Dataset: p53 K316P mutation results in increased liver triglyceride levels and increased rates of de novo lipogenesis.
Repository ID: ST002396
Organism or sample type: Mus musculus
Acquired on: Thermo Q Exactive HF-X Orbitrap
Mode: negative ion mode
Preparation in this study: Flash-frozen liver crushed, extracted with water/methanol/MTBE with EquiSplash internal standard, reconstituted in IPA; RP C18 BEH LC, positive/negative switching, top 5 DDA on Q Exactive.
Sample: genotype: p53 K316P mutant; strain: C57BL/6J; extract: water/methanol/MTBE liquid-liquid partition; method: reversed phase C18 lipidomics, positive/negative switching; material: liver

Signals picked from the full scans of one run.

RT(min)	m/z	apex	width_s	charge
6.09	442.9952	1.1e5	9	-
6.09	305.0028	8.7e4	24	-
6.12	405.0164	1.2e5	23	-
6.12	220.9841	1.0e5	9	-
6.12	403.0018	7.6e4	8	-
6.14	669.4596	2.3e5	26	-
6.14	843.0681	1.7e5	18	-
6.14	316.9843	1.3e5	52	-
6.14	861.6082	1.2e5	18	-
6.14	204.9890	1.1e5	16	-
6.15	533.2925	7.2e5	13	1
6.15	258.0205	2.0e5	61	-
6.15	601.2800	1.9e5	6	-
6.15	445.0101	1.1e5	10	-
6.15	250.9946	9.7e4	7	-
6.18	953.5984	2.2e5	12	1
6.18	909.0372	2.1e5	24	-
6.18	523.2637	2.0e5	12	-
6.18	292.9837	1.3e5	18	-
6.18	500.0420	1.3e5	23	-
6.18	487.0198	1.1e5	16	-
6.18	283.0006	8.6e4	20	-
6.18	437.0233	8.2e4	10	-
6.20	550.2829	7.2e5	13	1
6.20	473.0042	1.4e5	67	-
6.20	497.0959	1.3e5	12	-
6.20	423.0076	1.2e5	45	-
6.20	595.2639	1.2e5	9	-
6.20	451.0014	1.2e5	32	-
6.20	864.5181	1.0e5	12	-
6.20	314.9875	1.0e5	51	-
6.22	218.7551	2.0e5	26	-
6.22	360.9909	1.1e5	28	-
6.24	639.5333	8.2e4	13	-
6.27	845.0736	1.5e5	20	-
6.27	355.0196	9.7e4	9	-
6.31	508.3413	1.5e5	13	-
6.31	368.9982	9.5e4	11	-
6.33	1265.9806	1.3e5	21	-
6.33	1198.8195	1.1e5	13	-
